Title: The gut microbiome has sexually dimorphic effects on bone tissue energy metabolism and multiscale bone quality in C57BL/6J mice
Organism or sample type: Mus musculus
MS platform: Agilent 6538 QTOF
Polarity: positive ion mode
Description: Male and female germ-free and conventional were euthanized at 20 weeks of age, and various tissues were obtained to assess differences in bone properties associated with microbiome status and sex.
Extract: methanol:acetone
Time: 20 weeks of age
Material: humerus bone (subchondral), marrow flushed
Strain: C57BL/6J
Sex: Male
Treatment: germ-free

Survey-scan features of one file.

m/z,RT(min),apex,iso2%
840.516,6.14,1.1e4,-
766.560,6.14,9.7e3,-
746.596,6.16,1.6e5,-
732.542,6.16,8.2e4,-
478.320,6.16,4.5e4,-
745.579,6.16,3.3e4,-
718.565,6.16,2.4e4,-
749.611,6.16,1.3e4,-
812.543,6.16,1.0e4,-
730.529,6.16,8.6e3,-
734.557,6.18,5.7e5,11
756.540,6.18,9.6e4,-
720.580,6.21,1.7e5,10
742.562,6.21,2.9e4,-
728.509,6.21,1.4e4,-
706.534,6.23,4.8e4,-
692.552,6.23,1.2e4,-
174.143,6.23,9.6e3,-
111.943,6.25,8.6e3,-
538.293,6.27,3.1e4,-
538.285,6.30,3.2e4,-
427.292,6.32,1.0e4,-
853.574,6.34,1.1e4,50
560.300,6.50,3.2e4,-
210.013,6.50,9.0e3,-
813.673,6.57,1.8e5,-
835.654,6.57,3.8e4,-
435.302,6.57,2.4e4,-
398.332,6.57,1.9e4,-
436.304,6.57,1.3e4,-
399.339,6.57,1.2e4,-
398.839,6.57,1.1e4,-
811.661,6.59,8.6e4,-
787.655,6.59,4.4e4,17
434.301,6.59,2.8e4,-
833.645,6.59,1.9e4,-
433.294,6.59,1.2e4,-
801.674,6.59,9.4e3,-
785.646,6.59,9.0e3,-
809.641,6.61,1.4e4,-
385.328,6.61,9.3e3,-
705.582,6.64,3.3e4,-
759.623,6.64,2.0e4,-
731.601,6.68,7.0e4,12
753.577,6.68,1.8e4,-
357.294,6.68,9.9e3,-
703.569,6.71,3.7e5,12
725.546,6.71,9.1e4,-
184.070,6.71,3.4e4,-
343.281,6.71,3.4e4,-
379.243,6.71,2.3e4,-
370.241,6.71,2.2e4,-
380.246,6.71,2.1e4,-
264.262,6.71,1.6e4,-
381.243,6.71,1.1e4,-
400.758,6.71,8.6e3,-
582.311,6.73,2.4e4,-
371.239,6.73,9.6e3,-
719.563,6.77,1.0e4,-
111.940,6.77,1.0e4,-
100.953,6.80,4.8e4,-
131.927,6.86,2.8e4,-
480.338,6.86,1.2e4,-
126.961,6.86,1.2e4,-
124.963,6.89,2.6e4,-
568.330,6.93,1.4e5,-
590.311,6.93,4.6e4,-
604.326,6.93,2.0e4,-
570.346,6.93,2.0e4,-
303.643,6.93,9.2e3,-
524.361,6.96,1.8e5,6
544.330,6.96,6.2e4,-
546.344,6.96,5.9e4,-
566.317,6.96,1.3e4,-
240.095,6.96,8.9e3,-
522.348,6.98,8.1e4,-
281.658,6.98,1.3e4,-
496.331,7.02,4.3e5,5
518.318,7.02,1.3e5,-
104.104,7.02,8.4e4,-
520.331,7.02,5.1e4,-
312.027,7.02,2.2e4,-
542.311,7.02,1.6e4,-
534.291,7.02,1.2e4,-
314.027,7.02,9.9e3,-
267.642,7.05,3.7e4,-
312.021,7.05,2.4e4,-
494.319,7.05,1.3e4,-
510.383,7.09,1.5e4,-
508.366,7.11,5.1e4,-
118.907,7.11,1.2e4,-
530.351,7.11,1.2e4,-
273.661,7.11,1.1e4,-
626.342,7.14,1.3e4,-
482.353,7.16,7.9e4,-
504.336,7.16,2.2e4,-
175.113,7.20,1.2e4,-
648.352,7.34,9.1e3,-
138.097,7.48,3.0e4,-
101.948,7.50,6.3e4,-
110.067,7.61,4.3e4,-
214.915,7.66,1.4e4,-
109.073,7.66,1.2e4,-
230.884,7.68,1.0e4,-
188.914,7.70,1.8e4,-
241.125,7.77,8.9e3,-
138.097,7.84,2.8e4,-
130.084,7.84,8.8e3,-
120.933,7.95,9.2e3,-
238.997,8.00,9.0e3,-
109.940,8.18,8.4e4,-
113.961,8.20,1.3e4,-
138.097,8.32,2.6e4,-
122.961,8.48,8.0e4,-
112.954,8.59,8.6e3,-
138.097,9.16,2.2e4,-
104.104,9.25,1.1e4,-
118.919,9.32,1.0e4,-
138.097,10.32,1.5e4,-
136.927,10.36,1.1e4,-
138.101,11.56,1.2e4,-
138.097,11.81,1.2e4,-
138.101,12.31,1.0e4,-
138.097,12.43,1.0e4,-
138.097,12.95,9.5e3,-
106.001,17.49,6.9e4,-
123.962,18.19,8.7e3,-
113.006,18.28,1.2e4,-
131.927,18.58,9.3e3,-
107.947,18.76,9.0e3,-
109.940,18.78,1.1e5,-
113.961,18.81,1.6e4,-
100.928,18.81,8.8e3,-
140.956,18.90,9.7e3,-
194.932,18.92,1.0e4,-
122.961,18.96,1.1e5,-
141.953,18.99,1.0e4,-
115.956,18.99,9.6e3,-
104.005,19.01,3.2e4,-
112.954,19.01,1.4e4,-
131.999,19.10,2.1e4,-
100.953,19.62,9.5e3,-
124.082,19.85,1.7e4,-
107.965,22.10,4.9e4,-
437.190,22.17,1.9e4,-
124.082,22.21,1.6e6,-
138.101,22.21,1.9e5,-
152.115,22.21,2.9e4,-
166.128,22.21,2.0e4,-
147.087,22.21,1.1e4,-
217.103,22.26,1.1e4,-
118.120,22.26,9.5e3,-
243.936,22.51,1.3e4,-
284.326,22.62,1.6e4,-
137.106,22.67,1.7e4,-
218.915,22.82,9.0e3,-
200.950,22.85,1.3e4,-
216.918,22.89,2.7e4,-
217.097,22.96,9.6e3,-
420.875,23.05,9.5e3,-
540.878,23.32,9.0e3,-
608.866,23.41,1.2e4,-
362.924,23.46,2.2e4,-
702.859,23.48,1.6e4,-
200.950,23.60,1.1e4,-
702.850,23.64,1.6e4,-
217.097,23.78,9.4e3,-
702.850,23.87,1.2e4,-
138.101,23.96,3.9e4,-
702.859,24.07,1.2e4,-
138.097,24.57,2.4e4,-
